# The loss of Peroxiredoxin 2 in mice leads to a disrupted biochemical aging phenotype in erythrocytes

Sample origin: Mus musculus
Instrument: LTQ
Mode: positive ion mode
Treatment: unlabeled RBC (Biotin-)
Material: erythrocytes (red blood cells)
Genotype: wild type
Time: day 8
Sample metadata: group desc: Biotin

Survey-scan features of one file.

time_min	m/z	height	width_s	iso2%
6.29	453.6	4.4e4	2	-
6.29	318.2	2.7e4	9	-
6.29	373.3	1.1e4	11	-
6.29	718.8	9.6e3	3	-
6.29	601.1	8.8e3	3	-
6.30	270.3	3.4e4	4	-
6.30	219.0	3.2e4	6	-
6.30	318.8	2.8e4	7	-
6.30	403.3	2.6e4	11	-
6.30	570.0	2.6e4	4	-
6.30	608.0	2.5e4	3	-
6.30	455.0	1.6e4	10	-
6.30	334.8	1.5e4	3	-
6.30	609.8	1.4e4	2	-
6.30	339.5	1.3e4	2	-
6.30	491.3	1.2e4	4	-
6.30	333.5	1.1e4	8	-
6.30	524.2	1.1e4	5	-
6.30	574.2	1.0e4	2	-
6.30	358.3	1.0e4	4	-
6.30	572.3	1.0e4	6	-
6.30	870.0	9.1e3	2	-
6.30	322.8	3.2e4	2	-
6.30	305.6	2.4e4	4	-
6.30	293.1	2.2e4	10	-
6.30	289.1	2.0e4	10	-
6.30	281.1	2.0e4	19	-
6.30	334.1	1.9e4	4	-
6.31	410.1	4.8e4	2	-
6.31	274.1	2.8e4	6	-
6.31	292.1	2.0e4	8	-
6.31	312.1	1.9e4	13	-
6.31	372.4	1.8e4	23	-
6.31	221.1	1.7e4	10	-
6.31	319.3	1.6e4	5	-
6.31	266.2	1.4e4	22	-
6.31	344.3	1.3e4	3	-
6.31	573.6	9.7e3	2	-
6.31	462.0	8.1e3	2	-
6.32	290.1	1.9e4	7	-
6.32	310.1	1.7e4	9	-
6.32	404.3	1.2e4	5	-
6.32	416.1	1.1e4	9	-
6.32	357.2	1.0e4	4	-
6.32	385.3	3.8e4	15	-
6.32	299.1	3.6e4	17	-
6.32	230.1	3.0e4	6	-
6.32	228.1	2.9e4	8	-
6.32	192.0	2.6e4	15	-
6.32	317.2	2.0e4	6	-
6.32	348.0	1.0e4	4	-
6.33	383.4	4.7e4	25	-
6.33	285.1	2.9e4	13	-
6.33	273.1	2.4e4	14	-
6.33	259.2	2.0e4	10	-
6.33	339.1	1.8e4	7	-
6.33	311.2	1.8e4	7	-
6.33	366.5	1.2e4	4	-
6.33	341.2	1.2e4	9	-
6.33	342.2	1.1e4	4	-
6.34	172.1	6.3e4	4	-
6.34	323.4	4.5e4	13	-
6.34	171.2	4.5e4	29	-
6.34	232.1	2.9e4	10	-
6.34	300.1	2.6e4	9	-
6.34	316.1	2.3e4	14	-
6.34	418.3	2.0e4	6	-
6.34	291.1	1.7e4	16	-
6.34	276.0	1.3e4	6	-
6.34	352.2	1.1e4	8	-
6.34	297.1	2.8e4	16	-
6.34	340.3	2.1e4	7	-
6.34	345.1	1.7e4	2	-
6.34	158.2	1.7e4	24	-
6.34	303.3	1.4e4	6	-
6.34	378.2	7.9e3	8	-
6.35	257.1	2.8e4	12	-
6.35	252.1	1.9e4	7	-
6.35	134.2	1.8e4	22	-
6.35	468.8	1.6e4	11	-
6.35	238.1	1.4e4	19	-
6.35	125.2	1.2e4	24	-
6.35	362.0	8.8e3	4	-
6.35	447.9	7.8e3	4	-
6.36	402.4	3.9e4	18	-
6.36	146.2	2.4e4	14	-
6.36	243.1	2.2e4	9	-
6.36	364.0	2.2e4	4	-
6.36	214.1	2.3e4	15	-
6.36	453.2	1.7e4	5	-
6.36	237.1	1.5e4	18	-
6.36	344.0	1.2e4	5	-
6.36	349.0	9.8e3	4	-
6.37	245.2	5.9e4	6	-
6.37	805.1	4.6e4	3	-
6.37	224.0	4.5e4	19	-
6.37	136.2	4.5e4	24	-
6.37	262.1	4.3e4	5	-
6.37	114.2	4.0e4	32	-
6.37	336.1	3.7e4	2	-
6.37	123.1	3.7e4	25	-
6.37	231.1	3.3e4	11	-
6.37	269.2	3.2e4	6	-
6.37	313.1	3.1e4	14	-
6.37	256.2	3.1e4	20	-
6.37	255.1	3.0e4	18	-
6.37	272.1	3.0e4	10	-
6.37	283.1	2.9e4	19	-
6.37	226.1	2.9e4	8	-
6.37	215.1	2.9e4	13	-
6.37	244.1	2.9e4	7	-
6.37	218.1	2.8e4	22	-
6.37	286.1	2.8e4	11	-
6.37	227.1	2.8e4	15	-
6.37	288.1	2.7e4	13	-
6.37	213.1	2.7e4	18	-
6.37	220.1	2.6e4	12	-
6.37	190.1	2.6e4	14	-
6.37	284.1	2.6e4	13	-
6.37	314.0	2.4e4	7	-
6.37	240.2	2.3e4	25	-
6.37	248.1	2.3e4	8	-
6.37	241.2	2.1e4	10	-
6.37	282.1	2.1e4	8	-
6.37	254.1	2.0e4	19	-
6.37	267.1	1.9e4	17	-
6.37	400.4	1.9e4	9	-
6.37	253.2	1.9e4	14	-
6.37	526.2	1.7e4	12	-
6.37	118.2	1.6e4	29	-
6.37	263.1	1.5e4	27	-
6.37	277.1	1.5e4	11	-
6.37	374.3	1.4e4	5	-
6.37	327.2	1.2e4	10	-
6.37	335.3	1.1e4	4	-
6.37	142.2	1.1e4	19	-
6.37	448.2	9.1e3	2	-
6.38	217.1	4.0e4	46	-
6.38	193.2	3.6e4	16	-
6.38	295.0	2.9e4	13	-
6.38	216.1	2.9e4	13	-
6.38	225.1	2.7e4	14	-
6.38	251.1	2.4e4	24	-
6.38	162.1	2.4e4	21	-
6.38	287.1	2.4e4	12	-
6.38	261.2	2.3e4	6	-
6.38	258.1	2.2e4	10	-
6.38	321.1	1.5e4	6	-
6.38	332.1	1.4e4	7	-
6.38	365.0	1.1e4	12	-
6.38	184.1	7.2e4	17	-
6.38	124.2	5.4e4	25	-
6.38	186.1	5.4e4	26	-
6.38	390.4	1.8e4	5	-
6.38	405.3	1.3e4	12	-
6.39	278.2	6.3e4	5	-
6.39	130.2	3.6e4	19	-
6.39	211.0	3.4e4	26	-
6.39	410.0	3.3e4	6	-
6.39	188.1	3.0e4	15	-
6.39	271.1	2.8e4	15	-
6.39	233.1	2.5e4	16	-
6.39	309.0	2.4e4	10	-
6.39	275.1	1.6e4	13	-
6.39	140.2	1.4e4	25	-
6.39	249.1	1.2e4	12	-
6.40	370.3	2.8e4	18	-
6.40	242.1	2.0e4	17	-
6.40	154.2	1.4e4	30	-
6.40	349.2	9.0e3	4	-
6.40	366.2	8.7e3	3	-
6.40	803.9	9.1e3	3	-
6.40	389.3	8.6e3	4	-
6.41	259.9	3.0e4	24	-
6.41	432.2	1.0e4	3	-
6.42	170.1	3.6e4	24	-
6.42	137.1	3.1e4	33	-
6.42	250.1	1.7e4	6	-
6.42	116.2	1.5e4	26	-
6.42	128.2	1.4e4	22	-
6.42	291.3	7.7e3	4	-
6.42	468.1	7.6e3	4	-
6.42	375.4	3.1e4	24	-
6.42	159.1	2.0e4	31	-
6.42	347.3	1.2e4	6	-
6.43	178.1	3.5e4	43	-
6.43	317.0	1.6e4	8	-
6.43	377.6	1.4e4	9	-
6.43	132.2	1.4e4	28	-
6.43	382.5	9.8e3	3	-
6.44	183.1	4.8e4	23	-
6.44	353.6	2.1e4	3	-
6.44	482.8	1.6e4	10	-
6.44	453.1	8.0e3	5	-
6.44	141.2	1.7e4	29	-
6.44	319.3	1.0e4	3	-
6.46	362.4	8.1e3	5	-
6.46	317.3	1.2e4	4	-
6.46	420.1	1.2e4	3	-
6.46	303.0	9.1e3	2	-
